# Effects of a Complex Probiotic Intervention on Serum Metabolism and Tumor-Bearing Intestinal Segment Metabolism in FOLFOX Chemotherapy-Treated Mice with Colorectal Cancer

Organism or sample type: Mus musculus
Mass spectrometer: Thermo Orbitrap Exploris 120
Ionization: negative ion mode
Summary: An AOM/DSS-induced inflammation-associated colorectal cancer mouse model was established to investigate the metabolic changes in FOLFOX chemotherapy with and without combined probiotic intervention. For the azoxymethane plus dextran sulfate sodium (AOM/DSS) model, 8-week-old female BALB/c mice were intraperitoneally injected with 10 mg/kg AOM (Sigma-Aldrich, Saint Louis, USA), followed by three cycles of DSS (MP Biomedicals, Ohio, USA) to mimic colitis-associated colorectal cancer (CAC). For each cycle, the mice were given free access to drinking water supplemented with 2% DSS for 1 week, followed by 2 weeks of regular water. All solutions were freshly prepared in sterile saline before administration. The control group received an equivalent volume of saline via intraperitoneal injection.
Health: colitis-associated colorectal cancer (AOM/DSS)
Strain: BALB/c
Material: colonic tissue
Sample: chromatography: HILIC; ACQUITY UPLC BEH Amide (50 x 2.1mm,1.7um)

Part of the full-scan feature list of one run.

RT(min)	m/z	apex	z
3.08	644.799	3.2e5	-
3.08	660.764	2.0e5	-
3.08	160.949	1.9e5	-
3.08	116.959	1.5e5	-
3.08	680.736	1.3e5	-
3.08	611.778	1.2e5	-
3.08	532.767	1.2e5	-
3.08	930.630	1.0e5	-
3.08	731.704	9.7e4	-
3.10	159.077	7.0e5	-
3.10	730.711	1.6e5	-
3.10	828.683	1.5e5	1
3.10	760.228	1.1e5	1
3.10	242.043	1.1e5	-
3.10	360.105	9.4e4	-
3.11	448.845	1.0e6	1
3.11	432.814	8.4e5	1
3.11	492.834	4.7e5	-
3.11	394.858	4.3e5	-
3.11	530.790	4.3e5	-
3.11	690.770	2.2e5	1
3.11	494.833	2.1e5	-
3.11	532.790	1.7e5	-
3.11	434.793	1.6e5	-
3.11	630.747	1.6e5	-
3.11	592.788	1.5e5	-
3.11	494.813	1.4e5	-
3.11	631.742	1.4e5	-
3.11	102.056	1.1e5	-
3.11	890.682	1.1e5	-
3.11	396.837	1.1e5	-
3.11	593.809	1.1e5	-
3.11	632.745	1.0e5	-
3.11	830.662	9.9e4	-
3.11	711.241	9.0e4	-
3.12	252.892	1.0e6	-
3.12	189.087	3.4e5	-
3.12	296.882	3.3e5	-
3.12	161.944	2.4e5	-
3.12	117.954	2.2e5	-
3.12	292.827	1.4e5	-
3.12	396.856	1.4e5	-
3.12	390.803	1.2e5	-
3.12	594.786	8.7e4	-
3.12	566.899	8.4e4	-
3.12	549.797	8.4e4	-
3.13	238.858	2.8e5	-
3.13	254.890	2.3e5	-
3.13	233.077	2.0e5	-
3.13	509.861	1.3e5	-
3.13	355.841	8.3e4	-
3.14	493.830	3.4e5	-
3.14	591.807	3.0e5	-
3.14	181.014	2.0e5	-
3.14	670.835	1.9e5	-
3.14	730.844	1.7e5	1
3.14	828.820	8.8e4	-
3.15	167.021	4.7e5	-
3.15	304.114	1.6e5	-
3.15	451.819	1.6e5	-
3.15	337.811	1.2e5	-
3.15	594.930	1.2e5	-
3.15	628.824	9.1e4	-
3.15	201.113	8.9e4	-
3.15	435.788	8.8e4	-
3.15	672.814	8.6e4	-
3.16	395.853	3.5e5	-
3.16	353.843	3.0e5	-
3.16	171.066	1.5e5	-
3.16	495.829	1.0e5	-
3.16	397.852	9.8e4	-
3.16	690.909	9.4e4	-
3.17	175.072	3.9e5	-
3.17	575.833	1.5e5	1
3.17	174.040	1.1e5	-
3.17	612.795	8.6e4	-
3.17	574.860	8.2e4	-
3.19	159.965	9.5e5	-
3.19	572.858	3.0e5	-
3.19	432.871	2.8e5	-
3.19	592.932	2.3e5	-
3.19	496.953	1.6e5	1
3.19	530.847	1.5e5	-
3.19	476.880	1.4e5	-
3.19	215.103	1.1e5	-
3.19	255.866	8.6e4	-
3.20	227.067	4.7e5	1
3.20	494.955	4.6e5	-
3.20	334.894	4.4e5	-
3.20	474.882	4.0e5	-
3.20	292.060	2.7e5	-
3.20	318.863	2.1e5	-
3.20	392.936	2.1e5	-
3.20	490.913	2.0e5	-
3.20	297.876	1.6e5	-
3.20	416.840	1.5e5	-
3.20	632.869	1.2e5	-
3.20	514.816	1.1e5	-
3.20	223.024	9.9e4	-
3.20	435.846	8.2e4	-
3.21	376.905	5.9e5	1
3.21	191.055	5.0e5	-
3.21	515.101	3.2e5	1
3.21	242.043	2.2e5	-
3.21	556.885	1.3e5	-
3.21	336.892	9.6e4	-
3.21	493.887	8.3e4	-
3.22	205.082	8.0e5	-
3.22	228.027	6.5e5	-
3.22	477.856	1.4e5	1
3.22	294.959	1.2e5	-
3.22	497.930	1.1e5	-
3.22	164.937	1.1e5	-
3.23	196.001	5.2e5	-
3.23	396.978	5.0e5	-
3.23	163.024	1.7e5	-
3.23	214.011	1.1e5	-
3.25	136.964	8.3e5	-
3.25	145.061	6.6e5	1
3.25	185.093	4.3e5	-
3.25	231.941	4.2e5	-
3.25	329.918	4.2e5	-
3.25	215.967	2.1e5	-
3.25	313.944	1.9e5	-
3.25	174.992	1.3e5	-
3.25	246.013	1.3e5	-
3.25	130.014	1.3e5	-
3.25	135.980	1.3e5	-
3.25	86.024	1.2e5	-
3.25	337.869	1.1e5	-
3.25	243.038	1.0e5	-
3.25	314.027	9.1e4	-
3.25	230.965	8.6e4	-
3.26	199.035	3.6e5	-
3.26	299.076	3.1e5	-
3.26	236.918	3.1e5	-
3.26	379.879	1.8e5	-
3.26	576.959	1.4e5	-
3.26	416.897	1.2e5	-
3.26	137.024	1.2e5	-
3.26	281.903	1.1e5	-
3.26	203.999	9.7e4	-
3.27	172.025	9.9e5	-
3.27	278.928	6.8e5	1
3.27	478.982	3.0e5	1
3.27	458.908	2.0e5	-
3.27	219.977	1.7e5	-
3.27	220.886	1.6e5	-
3.27	230.039	1.4e5	-
3.27	96.969	1.3e5	-
3.27	481.956	8.6e4	-
3.28	254.014	7.4e5	-
3.28	306.039	6.5e5	-
3.28	360.931	4.6e5	-
3.28	331.054	3.9e5	-
3.28	283.027	3.5e5	-
3.28	381.005	2.9e5	1
3.28	236.004	2.6e5	-
3.28	474.939	1.5e5	-
3.28	238.993	1.3e5	-
3.28	363.905	1.1e5	-
3.28	133.014	1.1e5	-
3.28	166.983	9.0e4	-
3.28	330.039	8.9e4	-
3.28	269.017	8.8e4	-
3.29	262.954	8.7e5	-
3.29	344.957	6.7e5	-
3.29	360.988	5.4e5	-
3.29	442.934	3.5e5	-
3.29	175.072	3.3e5	-
3.29	458.965	2.6e5	-
3.29	220.944	2.6e5	-
3.29	463.008	2.5e5	-
3.29	278.985	2.5e5	-
3.29	320.996	2.3e5	-
3.29	130.050	2.2e5	-
3.29	400.923	1.8e5	-
3.29	194.905	1.6e5	-
3.29	305.043	1.6e5	-
3.29	500.975	1.1e5	-
3.31	590.965	8.2e5	-
3.31	508.963	7.6e5	-
3.31	426.960	6.3e5	-
3.31	442.991	5.4e5	-
3.31	672.968	5.0e5	-
3.31	548.955	4.1e5	-
3.31	485.001	3.8e5	-
3.31	630.958	3.6e5	-
3.31	402.998	3.6e5	-
3.31	466.952	3.3e5	-
3.31	524.993	3.0e5	-
3.31	614.927	2.9e5	-
3.31	532.925	1.7e5	-
3.31	161.056	1.4e5	-
3.31	638.888	1.0e5	-
3.33	170.043	7.0e5	-
3.33	606.968	5.1e5	-
3.33	334.048	1.8e5	-
3.33	116.972	1.3e5	-
3.33	416.051	1.2e5	-
3.33	252.045	1.1e5	-
3.34	398.052	1.2e6	-
3.34	646.039	1.2e6	1
3.34	480.054	1.1e6	1
3.34	540.075	1.1e6	1
3.34	316.049	1.1e6	-
3.34	633.033	9.7e5	-
3.34	564.036	9.5e5	1
3.34	127.001	8.5e5	-
3.34	728.042	8.4e5	-
3.34	234.046	8.1e5	-
3.34	562.057	7.8e5	-
3.34	283.112	6.5e5	-
3.34	482.034	6.5e5	-
3.34	622.078	6.4e5	-
3.34	281.107	5.3e5	-
3.34	670.000	5.0e5	-
3.34	215.039	4.7e5	-
3.34	191.019	3.8e5	-
3.34	551.484	3.8e5	2
3.34	810.045	3.6e5	-
3.34	634.476	3.5e5	-
3.34	675.478	3.5e5	-
3.34	752.003	3.5e5	-
3.34	299.027	3.5e5	-
3.34	411.989	3.4e5	-
3.34	750.024	3.4e5	-
3.34	704.081	3.2e5	-
3.34	447.118	3.2e5	-
3.34	581.494	3.1e5	-
3.34	274.039	3.1e5	-
3.34	663.497	3.1e5	-
3.34	834.007	3.0e5	-
3.34	158.009	2.9e5	-
3.34	621.506	2.6e5	-
3.34	246.108	2.5e5	-
3.34	715.036	2.3e5	-
3.34	644.060	2.2e5	-
3.34	686.469	2.2e5	-
3.34	757.481	2.0e5	-
3.34	769.460	1.9e5	-
3.34	832.028	1.9e5	-
3.34	781.443	1.8e5	-
3.34	539.503	1.7e5	-
3.34	745.501	1.7e5	-
3.34	715.490	1.5e5	-
3.34	727.471	1.4e5	-
3.34	815.941	1.4e5	-
3.34	675.980	1.4e5	-
3.34	651.517	1.3e5	-
3.34	337.235	1.2e5	-
3.34	592.026	1.2e5	-
3.34	704.999	1.2e5	-
3.34	894.027	1.2e5	-
3.34	82.004	1.1e5	-
3.34	575.445	1.1e5	-
3.34	904.980	1.1e5	-
3.34	587.974	1.1e5	-
3.34	291.006	9.9e4	-
3.34	251.096	9.1e4	-
3.34	672.432	8.3e4	-
3.35	152.044	5.9e5	-
3.35	668.021	4.2e5	-
3.35	586.018	4.0e5	-
3.35	400.031	3.9e5	-
3.35	592.485	3.9e5	-
3.35	622.495	3.7e5	-
3.35	593.474	3.4e5	-
3.35	633.487	3.3e5	-
3.35	687.458	3.3e5	-
3.35	231.026	3.2e5	-
3.35	604.466	3.2e5	-
3.35	504.016	3.1e5	-
3.35	646.456	3.0e5	-
3.35	563.464	2.8e5	-
3.35	728.460	2.4e5	-
3.35	674.488	2.4e5	-
3.35	645.468	2.3e5	-
3.35	285.048	2.3e5	-
3.35	716.479	2.2e5	-
3.35	552.472	2.2e5	-
3.35	284.016	2.2e5	-
3.35	580.504	2.2e5	-
3.35	510.483	2.1e5	-
3.35	916.008	2.0e5	-
3.35	171.027	1.9e5	-
3.35	160.024	1.8e5	-
3.35	691.982	1.8e5	-
3.35	422.013	1.7e5	-
3.35	730.018	1.7e5	-
3.35	693.962	1.7e5	-
3.35	363.250	1.6e5	-
3.35	616.446	1.5e5	-
3.35	522.463	1.5e5	-
3.35	208.985	1.5e5	-
3.35	553.008	1.5e5	-
3.35	576.996	1.5e5	-
3.35	740.440	1.5e5	-
3.35	564.454	1.2e5	-
3.35	663.998	1.2e5	-
3.35	592.988	1.1e5	-
3.35	593.976	1.1e5	-
3.35	1008.967	1.1e5	-
3.35	687.960	1.1e5	-
3.35	155.032	1.1e5	-
3.35	717.968	9.7e4	-
3.35	646.958	9.5e4	-
3.35	771.443	8.8e4	-
3.35	534.444	8.8e4	-
3.35	233.029	8.7e4	-
3.36	821.000	4.4e5	-
3.36	122.022	4.3e5	-
3.36	712.931	1.5e5	-
3.36	669.476	1.5e5	-
3.36	683.910	1.5e5	-
3.36	657.448	1.4e5	-
3.36	658.438	1.4e5	-
3.36	698.450	1.3e5	-
3.36	787.915	1.3e5	-
3.36	753.936	1.1e5	-
3.36	791.980	1.1e5	-
3.36	657.495	8.3e4	-
3.37	545.970	7.8e5	-
3.37	762.958	7.3e5	1
3.37	696.987	7.2e5	-
3.37	286.972	6.9e5	-
3.37	504.969	5.9e5	-
3.37	639.953	5.7e5	-
3.37	618.949	5.5e5	-
3.37	536.946	3.5e5	-
3.37	802.951	3.5e5	-
3.37	352.944	3.4e5	-
3.37	745.917	2.3e5	-
3.37	141.030	2.1e5	-
3.37	826.911	2.0e5	-
3.37	646.875	2.0e5	-
3.37	605.455	1.9e5	-
3.37	950.926	1.8e5	-
3.37	764.935	1.3e5	-
3.37	560.906	1.2e5	-
3.37	695.892	1.2e5	-
3.37	392.936	1.1e5	-
3.37	640.949	1.1e5	-
3.37	412.990	1.1e5	-
3.37	687.875	1.1e5	-
3.37	664.416	9.0e4	-
3.37	623.917	8.4e4	-
3.38	516.950	9.7e5	1
3.38	627.973	5.2e5	-
3.38	610.933	5.1e5	-
3.38	569.931	4.1e5	-
3.38	533.986	3.5e5	-
3.38	709.976	3.3e5	-
3.38	589.928	3.2e5	-
3.38	630.929	2.9e5	-
3.38	884.953	2.7e5	1
3.38	728.877	2.2e5	-
3.38	191.067	1.9e5	-
3.38	599.957	1.9e5	-
3.38	740.000	1.9e5	-
3.38	810.881	1.8e5	-
3.38	619.450	1.6e5	-
3.38	601.907	1.6e5	-
3.38	635.990	1.5e5	-
3.38	741.954	1.4e5	-
3.38	517.451	1.3e5	2
3.38	806.918	1.1e5	-
3.38	722.949	1.1e5	-
3.38	631.431	1.0e5	-
3.38	705.418	9.8e4	-
3.38	659.920	9.4e4	-
3.39	368.975	1.1e6	-
3.39	220.118	8.3e5	-
3.39	180.990	6.2e5	-
3.39	434.947	5.1e5	-
3.39	204.970	4.6e5	-
3.39	142.995	3.4e5	-
3.39	254.006	3.3e5	-
3.39	581.912	2.8e5	-
3.39	548.926	2.7e5	-
3.39	483.964	2.6e5	-
3.39	146.082	2.2e5	-
3.39	512.984	2.1e5	-
3.39	131.046	1.9e5	-
3.39	495.944	1.9e5	-
3.39	642.909	1.9e5	-
3.39	505.470	1.4e5	-
3.39	199.000	1.3e5	-
3.39	537.447	1.1e5	-
3.39	710.477	8.9e4	-
3.41	129.019	9.7e5	-
3.41	565.966	7.1e5	-
3.41	786.919	4.6e5	-
3.41	577.945	4.5e5	-
3.41	651.934	4.4e5	-
3.41	720.949	4.2e5	-
3.41	85.029	4.1e5	-
3.41	744.909	2.0e5	-
3.41	903.002	1.9e5	-
3.41	716.897	1.7e5	-
